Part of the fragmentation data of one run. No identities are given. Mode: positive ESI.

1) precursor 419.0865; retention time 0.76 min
93.0545 13
108.0439 26
149.0181 11
173.1113 11
189.8873 10
204.8133 14
210.0611 10
227.0555 12
232.0700 11
234.9222 13
243.1554 10
248.9035 12
252.0210 11
254.0441 25
254.1474 14
281.0704 10
282.8963 11
283.1605 15
285.1240 11
288.9329 15
309.8732 10
318.9881 11
326.0241 15
328.0408 10
329.1001 10
337.1069 16
364.8759 11
376.2249 11
392.9632 11
394.9478 11
396.8660 10
401.0700 15
402.0826 11
415.0279 11
417.2276 15
419.0885 100

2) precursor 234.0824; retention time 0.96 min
82.9585 13
95.0483 15
98.9058 16
99.0422 39
105.0314 21
109.0664 16
111.0789 15
120.0633 21
126.0631 16
126.1011 14
131.0826 17
137.0573 19
151.9170 19
153.0877 17
155.0742 22
158.0489 18
163.0789 25
172.9174 19
183.1383 15
187.0053 13
195.1437 21
196.9861 14
197.1166 16
199.0977 37
200.1065 18
201.0017 17
205.0150 14
205.0890 16
211.1453 21
217.0760 15
217.1082 18
219.7758 20
221.9679 15
225.7629 17
229.0964 21
234.0810 100

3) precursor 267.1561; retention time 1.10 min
91.0707 22
97.9689 19
99.0441 26
101.0563 50
105.0415 35
113.0210 19
115.0717 18
123.1166 22
128.9000 27
138.0668 20
139.0495 26
140.8792 33
143.1010 22
147.1141 26
165.0904 24
168.0716 34
177.0562 29
184.0054 20
185.9574 17
186.0794 26
188.0805 25
196.9891 27
203.0302 26
204.0994 24
209.1195 30
210.0721 30
215.1122 17
216.0111 25
223.1154 30
226.0167 19
248.1270 23
249.0421 27
249.1410 20
251.1641 25
265.1326 29
267.1562 100

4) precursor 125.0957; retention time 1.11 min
81.0702 31
84.9584 46
88.9304 21
97.0989 21
107.0859 24
108.0454 17
115.9435 21
125.0945 100

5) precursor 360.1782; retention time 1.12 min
95.0496 7
105.0333 18
109.0624 11
118.0880 10
119.1569 10
121.0303 9
130.0854 9
132.1020 10
145.0433 7
159.1029 9
163.0757 100
164.0837 20
164.9067 6
170.9757 6
173.0823 8
178.0735 8
179.0394 9
181.0515 15
183.0981 18
190.0487 6
199.0957 7
201.0695 7
205.1062 6
215.0658 7
216.0874 7
217.0937 7
227.1690 7
229.1146 8
260.0339 9
265.0132 7
317.0558 7
325.2023 7
334.0150 7
337.9940 6
342.1435 9
360.1748 10

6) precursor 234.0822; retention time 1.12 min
83.0473 17
84.9585 20
110.8592 11
119.0896 19
127.0382 18
128.9837 13
143.1035 19
153.0929 17
155.0719 18
157.0834 20
163.0765 24
171.1057 23
174.1431 11
176.9109 13
181.0836 18
181.1237 15
183.0658 11
187.1251 9
189.1318 28
193.0612 17
193.9378 24
198.0900 19
199.0952 49
199.1405 24
199.2051 10
200.1067 18
205.0094 16
206.0896 21
207.0495 9
213.0301 18
213.0707 22
215.0367 24
216.1137 15
217.1084 19
234.0854 100

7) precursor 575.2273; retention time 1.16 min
116.0698 12
182.0774 13
209.1285 13
226.0798 10
233.0763 14
234.0180 13
234.0818 14
247.0108 12
247.0577 13
261.1086 50
262.1133 10
263.1171 11
267.1501 13
312.1164 14
315.2250 9
325.0518 8
327.1302 12
333.6519 9
335.2078 12
337.1018 89
338.1068 14
344.1799 15
348.7086 10
355.1561 13
356.1010 10
357.1293 13
365.1322 100
366.1396 33
367.1306 12
369.1750 17
380.0590 9
386.0855 12
417.1725 16
459.1015 10
495.1290 17
514.1555 16

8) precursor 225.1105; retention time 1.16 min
87.0453 40
90.0531 31
95.0884 49
99.0423 45
103.0505 44
105.0681 42
109.0665 35
111.0833 50
124.0847 48
125.0943 75
133.1069 37
137.0970 50
143.1059 35
144.9883 41
149.0640 41
155.0719 29
158.0891 39
163.0410 32
163.1374 31
165.0625 34
165.0906 43
166.1190 28
173.1320 36
176.0686 30
183.0949 36
186.0959 50
188.1407 39
191.1519 33
197.1204 30
203.0900 39
206.0796 54
207.0638 30
209.1502 42
217.0645 32
223.0979 33
225.1071 100

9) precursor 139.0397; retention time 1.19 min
83.0872 29
87.9433 23
93.0313 17
93.0716 17
95.0476 26
97.0621 32
97.9887 19
98.9572 27
99.0759 29
111.0458 29
111.0811 22
112.0238 29
113.0613 12
116.9688 17
120.9734 14
121.0405 52
122.0932 17
139.0429 100

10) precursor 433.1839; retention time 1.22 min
116.0676 20
118.0885 24
130.1012 16
148.9983 28
163.0763 23
173.0742 18
181.0058 20
183.1059 20
188.0696 20
197.0029 23
213.0501 22
220.0705 25
221.0713 25
223.0924 21
225.1069 36
228.0865 24
228.9880 28
229.9998 19
230.9565 18
231.1770 19
233.0777 100
234.0840 37
245.0742 23
257.1440 19
261.1086 58
265.1456 19
289.0978 20
313.1106 25
315.1293 16
339.1750 17
365.2321 19
368.1364 21
375.1567 18
397.0433 26
417.1191 18
418.1266 22

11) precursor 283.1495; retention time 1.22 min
91.0517 68
95.0476 63
105.0334 51
114.0865 68
118.0829 61
130.0513 56
133.0861 95
137.1341 100
143.1010 56
147.0828 83
157.0782 69
157.1006 59
163.1474 74
167.1014 45
171.0743 53
171.1445 44
175.0753 49
183.0925 43
184.0945 55
188.0751 86
191.0720 75
199.0113 67
201.0524 59
207.0693 38
211.0066 56
214.1047 59
223.1113 54
224.1052 41
224.9929 56
225.0823 70
241.0578 45
252.1796 77
265.1443 68
267.1526 66
268.1090 49
281.0931 44

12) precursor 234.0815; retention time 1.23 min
109.0393 27
110.9699 23
111.0432 25
116.0653 9
124.0048 36
125.0985 28
135.0793 25
140.0616 10
145.9542 21
156.1353 15
163.0736 28
169.0806 27
177.1249 29
186.9834 29
188.1186 19
191.1845 35
192.0238 18
193.0857 24
194.9547 20
195.0296 24
198.0840 19
199.1009 37
200.1035 26
205.0774 22
211.0498 21
217.1255 25
229.0119 27
234.0840 100

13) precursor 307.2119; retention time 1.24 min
99.0955 53
101.0703 76
107.0454 54
109.0663 42
116.0760 56
127.0716 40
132.0949 57
134.0992 43
135.0816 50
137.0083 46
139.0518 50
144.1013 58
155.0221 85
159.0976 44
167.1502 37
172.0662 48
208.9901 44
211.0989 38
223.1152 50
225.1568 45
233.1669 37
235.0251 47
239.1091 49
246.0771 54
254.1435 56
258.0659 71
259.0430 54
266.1011 43
270.1470 63
273.1119 49
279.0670 53
281.0296 40
287.2518 39
304.0805 54
305.1595 43
307.2085 100

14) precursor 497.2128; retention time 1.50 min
87.0471 9
133.0488 8
135.0517 7
136.0724 7
167.0681 6
178.0655 8
180.0018 6
183.1033 6
185.0822 28
196.8608 7
197.0812 8
197.1342 7
209.0813 10
215.0774 7
225.1332 8
228.1196 7
229.1476 10
233.0894 9
245.0121 7
251.0900 7
255.0795 7
261.1116 11
262.1247 6
272.0816 8
285.1302 7
296.0921 6
299.0445 6
299.1270 8
317.1150 14
337.1043 100
338.1084 23
343.1515 7
353.1097 7
375.1415 9
433.1772 6
477.2118 8

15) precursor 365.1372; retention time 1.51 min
117.0892 16
118.1045 15
132.1013 18
137.0620 19
149.0226 14
164.0780 20
167.0680 52
168.0694 14
171.0873 23
183.1005 18
184.0966 15
185.0764 19
188.0724 19
193.0500 12
195.0631 19
203.0501 13
204.0597 12
205.0861 18
206.1037 19
207.0579 15
209.0765 12
210.9923 16
217.0760 14
218.1375 13
220.9916 12
228.0595 14
233.0730 14
247.0449 16
249.0391 14
253.0801 14
293.1101 17
305.2466 24
321.1604 13
327.0184 18
349.1426 17
365.1387 100

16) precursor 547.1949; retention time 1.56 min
92.9009 5
115.9476 6
132.0995 5
164.9243 5
179.0215 4
219.1013 4
226.8572 5
229.8942 6
233.0242 6
233.0808 13
234.0817 5
239.8247 6
250.1695 7
253.1021 5
272.7572 5
307.9996 5
335.1707 8
337.0293 5
337.1045 100
337.1644 5
338.1089 14
340.1164 5
340.1457 6
343.2690 5
347.0247 4
365.1559 4
369.0407 5
370.1145 5
386.0652 5
386.0926 4
400.1108 6
420.1571 5
442.1885 4
483.2926 6
529.1135 4
539.5208 8

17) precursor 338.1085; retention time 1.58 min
94.1003 24
97.9945 25
101.0563 30
126.0675 32
137.0153 23
138.0527 30
159.0976 24
164.0754 24
181.0845 77
183.0628 21
183.0871 23
183.1059 29
189.0741 21
195.0769 30
220.1678 20
226.1153 21
227.1208 21
233.0789 20
245.0336 20
256.1153 29
265.1358 31
276.1591 28
277.1642 27
278.0087 36
278.1447 26
284.1674 25
293.1882 37
302.1391 39
303.0658 32
315.1469 24
319.2891 24
321.0640 31
321.1317 51
327.9715 35
336.1869 26
338.1076 100

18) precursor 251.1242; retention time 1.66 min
99.0086 45
101.0623 23
109.0643 39
116.9623 26
117.0871 36
133.0609 16
165.0853 31
168.0021 51
171.0249 23
173.0821 34
175.1096 18
181.1209 39
187.0851 43
190.1280 12
191.0664 31
209.0679 30
215.0103 29
215.1327 42
224.0993 25
232.1513 18
233.1488 52
234.1120 33
235.0924 41
235.1229 18
235.8244 21
239.0652 28
247.0418 24
251.1232 100

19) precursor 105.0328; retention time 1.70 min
95.0483 21
105.0331 100

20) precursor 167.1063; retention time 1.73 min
84.9584 18
85.0647 24
95.0844 21
97.9906 41
102.9717 26
107.0859 36
109.0303 27
109.0620 57
110.0693 33
111.0412 31
113.9571 37
120.0789 61
124.0847 31
126.9552 32
131.0507 23
139.0784 36
139.1199 44
141.0561 26
144.9628 32
149.0614 23
149.0954 33
150.0508 17
151.0386 23
162.0119 36
164.0475 31
167.1060 100

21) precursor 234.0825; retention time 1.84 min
93.0696 43
98.9334 18
101.0263 27
110.1027 43
111.0776 29
121.1023 39
136.0723 41
137.1038 36
139.0730 23
143.1580 7
151.0704 32
152.1277 19
157.0882 36
165.0878 30
171.1055 38
173.0800 33
175.0780 26
177.0482 21
181.0834 67
181.1262 21
182.0906 19
183.0306 15
184.0863 22
189.1179 25
197.0867 19
197.1146 41
199.0889 59
199.1277 34
201.1023 32
209.9511 24
215.9819 17
216.1046 27
217.1011 38
218.0757 21
219.0749 34
234.0827 100

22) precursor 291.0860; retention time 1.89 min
95.0486 33
123.0429 49
123.0891 30
127.1167 35
130.0446 37
132.0298 32
139.0398 29
139.0628 34
140.0438 36
147.0420 36
147.0790 32
151.0730 53
159.0904 28
161.0573 33
165.0541 50
168.1002 31
176.0549 33
180.0873 33
182.0828 35
188.0672 32
193.1248 34
199.0424 34
203.0758 48
222.1192 29
228.1199 28
237.0780 36
237.1147 33
239.1291 32
252.0159 32
253.1373 32
256.1285 37
257.1395 33
271.0828 37
272.1868 33
274.1252 32
291.0847 100

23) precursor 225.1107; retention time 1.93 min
93.0721 8
99.0482 7
100.9865 7
106.0689 8
109.1032 8
121.0259 7
121.1054 8
123.0852 9
125.0998 8
127.1097 7
131.0872 9
138.0202 7
138.1183 7
141.0870 9
149.0980 8
151.1145 8
161.1403 11
167.1196 9
169.0551 7
178.9473 8
180.1219 9
181.0557 9
181.1157 7
186.0227 8
189.1017 8
191.1162 8
191.1464 8
200.1264 8
207.0520 8
207.1019 12
207.1357 10
209.0817 18
209.1083 9
209.1555 11
212.0274 8
225.1095 100

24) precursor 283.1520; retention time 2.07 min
89.0592 13
95.0845 13
95.9763 14
99.0423 13
103.0464 17
111.0811 18
125.0475 14
127.0734 12
131.0859 15
141.1673 14
143.0844 12
147.0806 13
148.0875 15
152.9650 15
153.1298 15
163.0764 12
167.1041 13
177.1179 13
181.0862 13
181.1156 18
191.1188 14
193.9266 13
203.0904 13
213.0416 15
218.1141 13
224.0914 18
225.0979 12
247.1231 13
249.1334 14
255.1685 13
265.1150 18
265.1404 20
266.1761 13
281.1066 12
281.1455 14
283.1527 100

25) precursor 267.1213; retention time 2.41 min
93.0696 19
95.0837 29
97.0629 15
107.0846 15
109.8525 19
113.0591 16
121.0629 17
122.0953 16
125.0963 19
127.0425 18
131.0825 16
139.0800 19
143.0842 17
145.1006 15
147.9543 15
151.1168 18
153.0878 24
155.0880 17
159.0835 16
167.0706 35
177.1223 16
179.0668 15
185.1144 18
187.0959 16
203.1463 16
205.1291 17
209.1235 42
231.0773 17
231.1329 39
245.9743 15
248.1364 16
249.1156 15
251.1233 32
251.1673 30
265.1455 35
267.1198 100

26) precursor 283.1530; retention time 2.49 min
89.0579 5
103.0787 5
119.0527 5
123.0456 6
124.0448 5
125.0606 9
127.0359 5
136.1165 5
139.0714 8
141.0888 5
154.0807 5
161.0980 5
169.8624 5
173.1816 5
177.1304 5
181.0835 5
183.1007 8
189.0852 6
189.1208 5
191.1051 6
193.0639 5
193.0920 5
194.0595 5
205.1248 7
207.1047 5
211.1010 10
223.1398 5
225.1134 8
249.1495 9
251.0822 10
265.1423 15
267.0732 5
267.1191 6
267.1571 8
281.1454 8
283.1523 100

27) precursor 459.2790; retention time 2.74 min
86.0951 13
89.0617 22
97.1012 15
115.0803 15
123.0438 15
126.0631 14
133.0857 98
157.0857 12
172.1028 14
173.1240 13
177.1098 49
197.1193 19
199.0702 13
199.1324 13
213.0821 14
214.1396 13
221.1375 29
225.1480 14
233.0771 14
235.0832 13
251.1182 19
265.1649 26
283.2101 15
289.1520 15
291.0717 16
313.1212 13
335.1564 14
361.1975 13
371.1825 13
371.2322 22
405.2262 13
409.1758 13
423.2516 13
425.2619 20
457.2015 15
459.2808 100

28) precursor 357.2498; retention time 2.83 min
91.1105 28
95.0398 28
105.0323 43
113.0865 26
118.0860 32
123.0420 29
123.0765 30
124.1066 25
125.0572 26
127.0783 26
129.0963 25
132.1040 26
138.0620 31
139.0742 40
149.0599 34
159.0760 25
159.0951 25
162.0680 42
163.0746 32
167.0602 27
167.1089 25
181.0539 29
184.0862 25
189.0893 32
197.0865 25
251.1325 27
275.7627 25
286.1243 25
293.1711 24
300.1796 25
323.1838 29
327.0828 31
339.1904 36
355.0839 25
355.2453 52
357.2537 100

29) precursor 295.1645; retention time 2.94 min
85.0243 6
87.0970 9
93.0465 6
94.0732 6
95.0896 7
97.0971 7
123.0767 6
125.0860 10
127.1096 7
131.0824 6
133.0844 7
139.0483 25
140.0539 7
146.9693 6
149.1001 7
155.1067 6
165.0942 8
181.0645 11
188.1103 7
198.1007 7
204.1276 6
206.1205 7
211.0734 6
217.7527 7
231.0746 6
236.0959 6
237.0948 11
249.1423 7
251.1009 6
262.0599 7
264.3076 7
277.1486 7
277.1792 7
278.1664 9
293.1375 9
295.1614 100

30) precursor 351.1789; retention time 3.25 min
88.1074 7
92.0617 7
95.0166 7
99.0479 7
107.0495 7
125.0985 10
147.0772 7
151.0850 8
153.0897 6
154.1349 6
159.0801 7
165.0897 17
177.0059 7
189.1113 11
207.0693 7
227.1178 6
237.1277 8
245.7592 6
246.1864 7
267.1051 6
268.0894 7
291.1225 8
291.1971 8
293.1678 7
294.1080 7
301.1794 6
304.1939 10
316.2242 7
323.0725 8
331.1765 7
332.2014 7
334.1614 10
349.1572 7
349.1972 14
349.2502 7
351.1772 100

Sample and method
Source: Homo sapiens
MS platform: maXis
Preparation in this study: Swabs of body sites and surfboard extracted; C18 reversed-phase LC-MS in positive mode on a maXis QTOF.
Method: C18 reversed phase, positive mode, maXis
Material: skin swab: Chest
Project: Surferbiome Ireland
